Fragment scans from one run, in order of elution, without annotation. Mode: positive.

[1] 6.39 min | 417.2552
315.231, 1.00; 137.060, 0.92; 177.091, 0.84; 370.312, 0.69; 357.239, 0.48; 147.116, 0.36; 191.107, 0.35; 161.133, 0.30
135.115, 0.30; 316.237, 0.24; 339.230, 0.23; 178.094, 0.17; 400.319, 0.16; 119.085, 0.16; 358.239, 0.16; 95.084, 0.15
189.164, 0.15; 215.182, 0.15

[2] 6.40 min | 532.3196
372.255, 1.00; 354.244, 0.25; 373.257, 0.17; 242.119, 0.15; 166.052, 0.08; 355.249, 0.06; 260.131, 0.04

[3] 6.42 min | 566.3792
165.091, 1.00; 427.359, 0.13; 166.094, 0.12; 205.123, 0.08; 428.362, 0.04

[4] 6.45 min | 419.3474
417.264, 1.00; 370.313, 0.54; 357.245, 0.32; 159.116, 0.29; 161.134, 0.27; 383.333, 0.26; 177.091, 0.24; 119.083, 0.19
137.059, 0.19; 213.167, 0.16; 156.075, 0.16; 315.230, 0.16; 187.149, 0.15; 175.150, 0.15; 145.103, 0.15; 110.072, 0.14
371.310, 0.14; 199.150, 0.14

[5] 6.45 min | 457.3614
165.091, 1.00; 175.147, 0.40; 203.179, 0.34; 161.132, 0.33; 439.353, 0.30; 189.162, 0.25; 147.115, 0.23; 159.117, 0.22
173.134, 0.19; 144.080, 0.19; 163.148, 0.19; 145.086, 0.18; 133.103, 0.17; 157.101, 0.16; 207.176, 0.16; 149.099, 0.14
109.101, 0.14; 93.069, 0.13

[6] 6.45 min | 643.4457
317.211, 1.00; 318.214, 0.27; 349.235, 0.23; 127.072, 0.10; 334.155, 0.09; 319.217, 0.08; 188.098, 0.07; 341.305, 0.07
173.078, 0.07; 481.274, 0.06; 367.163, 0.06; 335.188, 0.05; 640.402, 0.05; 337.291, 0.05; 181.084, 0.04; 223.102, 0.04
316.679, 0.04; 369.157, 0.04

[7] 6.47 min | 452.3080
280.301, 1.00; 174.114, 0.34; 298.314, 0.27; 128.108, 0.25; 137.057, 0.16; 281.308, 0.11; 177.093, 0.10; 155.010, 0.09
267.114, 0.06; 163.075, 0.06; 97.042, 0.05; 435.322, 0.05; 434.293, 0.05; 105.068, 0.05; 112.050, 0.04; 202.086, 0.04
409.337, 0.04; 383.332, 0.04

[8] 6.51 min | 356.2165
135.043, 1.00; 131.049, 0.25; 185.094, 0.14; 159.043, 0.13; 161.058, 0.13; 173.058, 0.11; 109.102, 0.10; 159.119, 0.10
123.042, 0.09; 185.058, 0.09; 337.213, 0.08; 145.067, 0.08; 132.053, 0.07; 153.085, 0.06; 120.083, 0.06; 136.046, 0.06
193.163, 0.06; 166.131, 0.06

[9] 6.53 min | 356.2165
135.044, 1.00; 131.048, 0.20; 136.049, 0.13; 161.061, 0.10; 145.065, 0.08; 175.080, 0.06; 103.052, 0.05; 173.062, 0.05
187.079, 0.05; 135.118, 0.04; 185.056, 0.04

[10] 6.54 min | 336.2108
136.040, 1.00; 108.044, 0.25; 318.205, 0.24; 336.215, 0.11; 110.063, 0.11; 319.212, 0.09; 206.076, 0.08; 137.042, 0.08
292.236, 0.08; 154.050, 0.07; 95.085, 0.06; 164.038, 0.05; 93.052, 0.04; 221.125, 0.04; 265.187, 0.04

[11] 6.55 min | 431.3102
269.190, 1.00; 287.201, 0.92; 251.179, 0.86; 139.074, 0.65; 273.221, 0.33; 161.133, 0.32; 145.103, 0.31; 271.208, 0.31
255.209, 0.28; 157.100, 0.28; 241.197, 0.27; 121.067, 0.27; 147.119, 0.26; 187.113, 0.22; 236.159, 0.21; 149.130, 0.21
195.115, 0.20; 185.132, 0.18

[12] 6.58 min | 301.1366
299.350, 1.00; 298.346, 0.23; 186.221, 0.20; 158.189, 0.15; 187.222, 0.13; 245.077, 0.13; 275.161, 0.12; 172.946, 0.09
190.963, 0.09; 109.065, 0.08; 179.004, 0.08; 282.281, 0.08; 299.313, 0.07; 241.010, 0.06; 287.191, 0.06; 271.085, 0.06
238.047, 0.05; 124.031, 0.05

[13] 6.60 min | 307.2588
149.096, 1.00; 109.100, 0.17; 95.084, 0.16; 121.099, 0.16; 150.099, 0.13; 123.116, 0.12; 107.085, 0.08; 93.070, 0.07
135.115, 0.06; 105.071, 0.05; 173.131, 0.05; 137.134, 0.05; 81.067, 0.04

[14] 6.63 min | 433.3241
273.222, 1.00; 255.212, 0.48; 161.133, 0.47; 274.226, 0.18; 370.349, 0.13; 415.327, 0.11; 414.336, 0.10; 147.117, 0.09
256.214, 0.09; 159.117, 0.07; 151.075, 0.07; 162.135, 0.06; 148.115, 0.06; 136.110, 0.06; 371.354, 0.06; 431.365, 0.05
192.104, 0.05; 357.281, 0.05

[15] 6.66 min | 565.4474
359.297, 1.00; 195.139, 0.32; 360.300, 0.30; 149.133, 0.27; 249.186, 0.22; 163.149, 0.21; 323.275, 0.20; 135.117, 0.19
341.286, 0.17; 209.155, 0.16; 263.202, 0.16; 181.122, 0.12; 245.227, 0.11; 189.166, 0.11; 203.182, 0.10; 235.171, 0.10
177.166, 0.09; 121.101, 0.09

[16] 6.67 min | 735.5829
359.296, 1.00; 360.299, 0.24; 341.286, 0.21; 323.275, 0.21; 149.133, 0.18; 195.139, 0.18; 163.149, 0.16; 263.204, 0.13
177.164, 0.12; 209.153, 0.11; 249.186, 0.10; 135.115, 0.09; 191.181, 0.07; 181.124, 0.06; 342.289, 0.05; 223.172, 0.05
245.228, 0.05; 324.276, 0.05

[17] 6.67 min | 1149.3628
359.297, 1.00; 399.289, 0.73; 755.533, 0.32; 360.301, 0.28; 773.545, 0.19; 756.537, 0.16; 400.293, 0.15; 341.286, 0.13
774.549, 0.10; 357.281, 0.09; 757.542, 0.06; 791.557, 0.05; 1113.827, 0.05; 163.149, 0.05; 195.137, 0.04; 149.132, 0.04

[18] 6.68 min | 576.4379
399.287, 1.00; 359.294, 0.80; 400.292, 0.27; 249.183, 0.23; 381.279, 0.22; 195.142, 0.22; 323.279, 0.18; 209.147, 0.16
360.303, 0.14; 177.161, 0.13; 181.128, 0.13; 149.130, 0.12; 163.148, 0.11; 341.276, 0.11; 121.101, 0.10; 163.115, 0.10
135.115, 0.10; 482.290, 0.09

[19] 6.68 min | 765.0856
399.289, 1.00; 359.297, 0.75; 400.292, 0.26; 360.298, 0.18; 381.278, 0.15; 195.140, 0.09; 341.287, 0.08; 263.197, 0.08
177.165, 0.07; 249.189, 0.07; 163.148, 0.07; 149.132, 0.07; 382.284, 0.06; 323.275, 0.05; 245.226, 0.04; 209.155, 0.04

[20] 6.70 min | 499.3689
451.278, 1.00; 469.370, 0.80; 433.264, 0.70; 470.374, 0.35; 184.074, 0.21; 415.261, 0.19; 497.362, 0.19; 98.983, 0.14
452.285, 0.14; 155.012, 0.11; 104.106, 0.10; 434.258, 0.09; 397.244, 0.09; 156.063, 0.08; 159.120, 0.08; 86.097, 0.07
413.306, 0.07; 415.218, 0.06

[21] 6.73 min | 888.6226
494.330, 1.00; 495.334, 0.33; 512.340, 0.23; 341.285, 0.17; 513.345, 0.08; 323.277, 0.08; 342.289, 0.05; 429.317, 0.05
455.315, 0.05

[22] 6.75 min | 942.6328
431.318, 1.00; 429.318, 0.89; 494.331, 0.63; 433.331, 0.51; 430.322, 0.30; 273.224, 0.29; 415.326, 0.21; 432.321, 0.20
512.335, 0.18; 495.340, 0.15; 434.340, 0.13; 341.284, 0.12; 315.239, 0.12; 299.244, 0.12; 287.199, 0.11; 413.309, 0.09
323.274, 0.08; 513.342, 0.07

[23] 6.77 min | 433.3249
273.223, 1.00; 255.212, 0.78; 161.133, 0.33; 274.225, 0.23; 147.117, 0.23; 289.216, 0.16; 384.328, 0.15; 159.116, 0.13
256.216, 0.13; 415.322, 0.13; 401.360, 0.12; 253.197, 0.10; 173.135, 0.09; 162.136, 0.09; 135.115, 0.09; 121.101, 0.07
271.206, 0.07; 107.085, 0.07

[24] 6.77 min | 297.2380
147.117, 1.00; 135.115, 0.47; 105.068, 0.39; 119.085, 0.38; 95.083, 0.29; 107.084, 0.27; 121.101, 0.25; 109.103, 0.24
163.113, 0.24; 133.101, 0.22; 91.053, 0.22; 186.221, 0.22; 159.112, 0.20; 181.158, 0.19; 81.068, 0.17; 97.063, 0.17
93.070, 0.16; 158.196, 0.16

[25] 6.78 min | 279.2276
95.084, 1.00; 119.085, 0.58; 109.101, 0.48; 147.115, 0.48; 91.053, 0.42; 105.069, 0.41; 135.116, 0.40; 149.024, 0.36
107.084, 0.30; 93.068, 0.29; 145.102, 0.29; 81.068, 0.29; 96.089, 0.28; 159.119, 0.27; 121.101, 0.24; 173.132, 0.24
79.053, 0.23; 133.100, 0.21

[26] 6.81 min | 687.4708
391.248, 1.00; 319.226, 0.54; 392.252, 0.23; 320.229, 0.10; 331.226, 0.06; 353.167, 0.05

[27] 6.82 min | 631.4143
353.202, 1.00; 371.213, 0.24; 354.206, 0.22; 335.191, 0.19; 271.122, 0.12; 319.228, 0.12; 269.105, 0.06; 253.113, 0.06
372.221, 0.05; 355.206, 0.05; 287.126, 0.04; 334.279, 0.04

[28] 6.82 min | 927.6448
353.202, 1.00; 631.427, 0.53; 371.213, 0.29; 632.432, 0.24; 354.204, 0.19; 335.192, 0.16; 297.074, 0.11; 271.120, 0.06
557.336, 0.05; 120.082, 0.05; 372.231, 0.05; 633.446, 0.05; 534.334, 0.05; 533.328, 0.05; 163.036, 0.05; 495.289, 0.05
287.122, 0.04; 471.347, 0.04

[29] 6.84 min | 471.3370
321.277, 1.00; 152.075, 0.99; 178.053, 0.89; 196.061, 0.86; 134.061, 0.58; 322.285, 0.54; 318.280, 0.50; 217.117, 0.49
165.093, 0.47; 161.132, 0.41; 85.030, 0.39; 153.076, 0.37; 207.054, 0.37; 135.114, 0.36; 151.062, 0.36; 469.341, 0.36
271.206, 0.36; 133.101, 0.34

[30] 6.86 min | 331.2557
119.086, 1.00; 177.162, 0.16; 91.054, 0.11; 120.091, 0.11; 212.238, 0.10; 163.151, 0.08; 151.076, 0.06; 175.145, 0.06
191.104, 0.06; 204.176, 0.05; 131.087, 0.05; 185.101, 0.05; 117.066, 0.05; 103.055, 0.05; 157.102, 0.05; 199.106, 0.05
123.112, 0.05; 97.972, 0.05

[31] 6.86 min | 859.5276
391.244, 1.00; 292.240, 0.51; 491.323, 0.45; 155.075, 0.45

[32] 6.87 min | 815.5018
552.543, 1.00; 447.242, 0.53; 319.226, 0.48; 391.239, 0.40; 553.542, 0.39; 441.334, 0.35; 397.274, 0.33; 462.285, 0.33

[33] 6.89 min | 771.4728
391.249, 1.00; 397.271, 0.73; 715.515, 0.65; 471.340, 0.63; 624.409, 0.62; 403.289, 0.60; 415.284, 0.56; 165.092, 0.47
403.360, 0.38; 339.181, 0.36; 471.289, 0.36; 487.377, 0.36; 197.079, 0.35; 191.114, 0.33; 355.197, 0.33; 365.208, 0.31
473.349, 0.31

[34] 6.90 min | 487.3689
250.073, 1.00; 232.063, 0.17; 251.076, 0.15; 164.035, 0.09; 105.072, 0.05; 233.065, 0.05; 166.055, 0.05

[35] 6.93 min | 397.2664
161.130, 1.00; 201.167, 0.69; 121.103, 0.68; 155.066, 0.63; 135.118, 0.49; 147.116, 0.46; 119.083, 0.43; 382.278, 0.41
143.087, 0.40; 187.007, 0.37; 149.136, 0.35; 133.096, 0.34; 111.081, 0.33; 173.138, 0.32; 189.168, 0.31; 195.071, 0.31
267.213, 0.31; 323.278, 0.30

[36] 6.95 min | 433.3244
255.212, 1.00; 273.223, 0.76; 256.216, 0.21; 161.133, 0.17; 274.227, 0.16; 147.117, 0.15; 415.322, 0.09; 151.076, 0.09
159.117, 0.08; 173.134, 0.08; 145.102, 0.05; 357.281, 0.05

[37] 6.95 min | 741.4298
683.437, 1.00; 684.440, 0.37; 247.205, 0.27; 455.316, 0.23

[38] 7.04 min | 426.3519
85.027, 1.00; 324.328, 0.71; 149.095, 0.44; 144.102, 0.42; 339.224, 0.30; 151.074, 0.30; 165.094, 0.29; 135.117, 0.24
325.332, 0.20; 175.114, 0.19; 133.104, 0.18; 205.126, 0.17; 317.181, 0.17; 203.103, 0.17; 357.244, 0.17; 109.098, 0.17
367.288, 0.15; 357.219, 0.14

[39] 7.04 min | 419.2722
136.039, 1.00; 152.034, 0.34; 218.083, 0.20; 293.137, 0.15; 246.114, 0.15; 204.068, 0.15; 339.221, 0.13; 180.030, 0.13
317.250, 0.12; 137.043, 0.12; 400.283, 0.11; 154.050, 0.11; 232.101, 0.11; 357.233, 0.09; 236.090, 0.09; 149.128, 0.08
163.151, 0.08; 333.174, 0.07

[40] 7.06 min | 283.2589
135.116, 1.00; 121.101, 0.82; 107.084, 0.80; 95.085, 0.55; 109.100, 0.53; 93.070, 0.48; 149.133, 0.44; 97.063, 0.36
97.100, 0.32; 111.080, 0.29; 91.053, 0.29; 139.113, 0.20; 163.149, 0.19; 125.095, 0.15; 247.244, 0.13; 153.127, 0.13
177.164, 0.10; 123.114, 0.09

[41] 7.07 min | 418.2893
136.039, 1.00; 152.035, 0.43; 154.050, 0.22; 232.099, 0.20; 108.043, 0.18; 246.115, 0.16; 400.286, 0.15; 236.094, 0.14
218.081, 0.13; 250.110, 0.13; 137.044, 0.13; 204.066, 0.12; 135.117, 0.12; 264.126, 0.12; 180.030, 0.11; 95.084, 0.10
278.141, 0.10; 121.102, 0.08

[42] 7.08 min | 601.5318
265.254, 1.00; 247.243, 0.75; 283.264, 0.67; 266.258, 0.20; 149.132, 0.18; 163.149, 0.17; 135.117, 0.16; 177.164, 0.16
153.128, 0.15; 139.112, 0.15; 248.247, 0.15; 167.143, 0.15; 181.159, 0.15; 284.268, 0.14; 195.175, 0.14; 191.180, 0.13
209.191, 0.11; 121.101, 0.09

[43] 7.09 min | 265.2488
121.101, 1.00; 95.085, 0.92; 107.085, 0.86; 109.101, 0.69; 135.117, 0.65; 93.070, 0.57; 97.065, 0.43; 149.132, 0.31
91.054, 0.29; 247.245, 0.27; 97.101, 0.21; 163.149, 0.21; 177.166, 0.20; 125.094, 0.18; 111.078, 0.17; 79.053, 0.16
81.069, 0.16; 191.181, 0.15

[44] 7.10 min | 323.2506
135.115, 1.00; 107.085, 0.91; 121.100, 0.90; 149.133, 0.88; 139.112, 0.57; 95.084, 0.56; 247.245, 0.55; 97.064, 0.51
163.147, 0.38; 91.051, 0.37; 93.070, 0.37; 153.127, 0.36; 111.081, 0.35; 265.259, 0.35; 205.198, 0.32; 177.164, 0.30
191.183, 0.23; 109.101, 0.21

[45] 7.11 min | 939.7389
639.491, 1.00; 357.234, 0.45; 640.495, 0.35; 375.245, 0.20; 339.223, 0.11; 358.236, 0.08; 641.498, 0.07

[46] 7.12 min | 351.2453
179.144, 1.00; 149.133, 0.40; 123.081, 0.38; 349.282, 0.34; 248.193, 0.29; 339.221, 0.26; 124.082, 0.25; 95.086, 0.25
217.081, 0.23; 81.069, 0.22; 123.043, 0.19; 165.145, 0.19; 180.144, 0.19; 182.149, 0.18; 293.213, 0.18; 179.075, 0.18
349.194, 0.18

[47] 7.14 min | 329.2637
95.085, 1.00; 109.100, 0.52; 121.101, 0.31; 91.054, 0.31; 135.116, 0.27; 107.085, 0.25; 93.069, 0.23; 240.271, 0.21
81.068, 0.17; 96.089, 0.12; 79.052, 0.10; 123.115, 0.10; 149.130, 0.08; 97.100, 0.06; 82.073, 0.06; 110.102, 0.05
77.037, 0.04

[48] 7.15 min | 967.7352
667.487, 1.00; 357.234, 0.55; 668.490, 0.36; 639.488, 0.29; 375.245, 0.23; 640.497, 0.12; 339.223, 0.11; 358.236, 0.09
669.493, 0.08

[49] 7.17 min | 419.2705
137.059, 1.00; 165.092, 0.40; 138.064, 0.12; 177.092, 0.12; 203.106, 0.11; 317.248, 0.09; 339.226, 0.09; 217.123, 0.08
191.107, 0.08; 357.230, 0.07; 359.269, 0.06; 136.039, 0.06; 183.061, 0.05; 207.101, 0.05; 95.084, 0.05; 145.099, 0.05
189.094, 0.05; 341.247, 0.05

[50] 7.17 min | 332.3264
240.270, 1.00; 91.053, 0.50; 241.272, 0.20; 92.058, 0.08; 119.087, 0.08

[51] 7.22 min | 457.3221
165.092, 1.00; 321.282, 0.34; 455.329, 0.17; 137.095, 0.13; 166.095, 0.13; 109.102, 0.12; 121.102, 0.12; 271.211, 0.09
175.150, 0.09; 415.321, 0.08; 149.094, 0.08; 149.133, 0.07; 100.114, 0.07; 205.124, 0.07; 213.158, 0.06; 199.074, 0.06
107.085, 0.06; 322.280, 0.06

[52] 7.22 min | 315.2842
95.085, 1.00; 109.101, 0.87; 93.069, 0.53; 121.100, 0.48; 135.117, 0.41; 107.086, 0.40; 81.070, 0.29; 123.118, 0.22
91.057, 0.15; 149.134, 0.13; 79.053, 0.12; 137.135, 0.09; 136.120, 0.09; 110.103, 0.09; 97.100, 0.07; 122.108, 0.06
261.257, 0.06; 83.082, 0.05

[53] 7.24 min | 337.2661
268.301, 1.00; 269.307, 0.25; 98.976, 0.06; 295.201, 0.06; 296.292, 0.05; 254.287, 0.04

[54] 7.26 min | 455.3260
115.037, 1.00; 95.086, 0.45; 149.101, 0.44; 271.205, 0.40; 253.197, 0.36; 105.069, 0.36; 321.279, 0.33; 379.304, 0.33
149.138, 0.32; 137.058, 0.31; 227.181, 0.28; 187.154, 0.28; 439.288, 0.28; 155.071, 0.26; 215.180, 0.26; 107.087, 0.26
149.014, 0.25; 199.148, 0.25

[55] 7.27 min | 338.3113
268.302, 1.00; 269.306, 0.16

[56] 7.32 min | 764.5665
466.332, 1.00; 294.318, 0.54; 312.328, 0.40; 467.336, 0.28; 295.320, 0.21; 448.329, 0.16; 184.074, 0.09; 155.016, 0.08
321.247, 0.08; 296.323, 0.07; 412.279, 0.07; 337.203, 0.06; 468.322, 0.06; 117.052, 0.06; 313.267, 0.06; 124.012, 0.06
313.332, 0.06; 485.375, 0.06

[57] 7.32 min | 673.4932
375.253, 1.00; 321.241, 0.98; 376.254, 0.26; 322.248, 0.26; 373.232, 0.24; 355.217, 0.08; 339.219, 0.06; 373.197, 0.06
109.060, 0.06; 321.114, 0.05; 374.235, 0.05; 181.081, 0.05; 394.168, 0.05; 199.184, 0.05; 344.204, 0.05; 548.289, 0.05
347.158, 0.05; 639.407, 0.05

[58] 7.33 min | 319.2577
113.059, 1.00; 165.091, 0.88; 95.049, 0.41; 91.055, 0.27; 107.085, 0.25; 145.102, 0.17; 105.069, 0.16; 133.098, 0.15
119.085, 0.15; 93.069, 0.14; 159.118, 0.14; 121.064, 0.13; 153.094, 0.12; 95.079, 0.11; 166.098, 0.11; 171.119, 0.11
137.095, 0.10; 149.135, 0.10

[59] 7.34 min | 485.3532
321.278, 1.00; 322.285, 0.22; 483.351, 0.10; 165.090, 0.07; 188.071, 0.07; 162.093, 0.07; 195.134, 0.05; 159.088, 0.05
313.195, 0.05; 144.081, 0.05; 323.284, 0.05; 373.231, 0.04; 187.071, 0.04; 210.086, 0.04

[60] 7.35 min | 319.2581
113.059, 1.00; 95.049, 0.43; 165.092, 0.25; 91.054, 0.16; 131.086, 0.13; 114.063, 0.11; 93.069, 0.10; 105.069, 0.10
145.101, 0.08; 95.086, 0.08; 117.070, 0.07; 119.084, 0.07; 107.086, 0.07; 139.074, 0.07; 143.085, 0.06; 133.102, 0.06
147.116, 0.06; 159.118, 0.06

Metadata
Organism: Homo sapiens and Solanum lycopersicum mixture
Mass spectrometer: maXis
Serum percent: 0
Extract: 70/30 methanol/water, SPE Oasis HLB
Material: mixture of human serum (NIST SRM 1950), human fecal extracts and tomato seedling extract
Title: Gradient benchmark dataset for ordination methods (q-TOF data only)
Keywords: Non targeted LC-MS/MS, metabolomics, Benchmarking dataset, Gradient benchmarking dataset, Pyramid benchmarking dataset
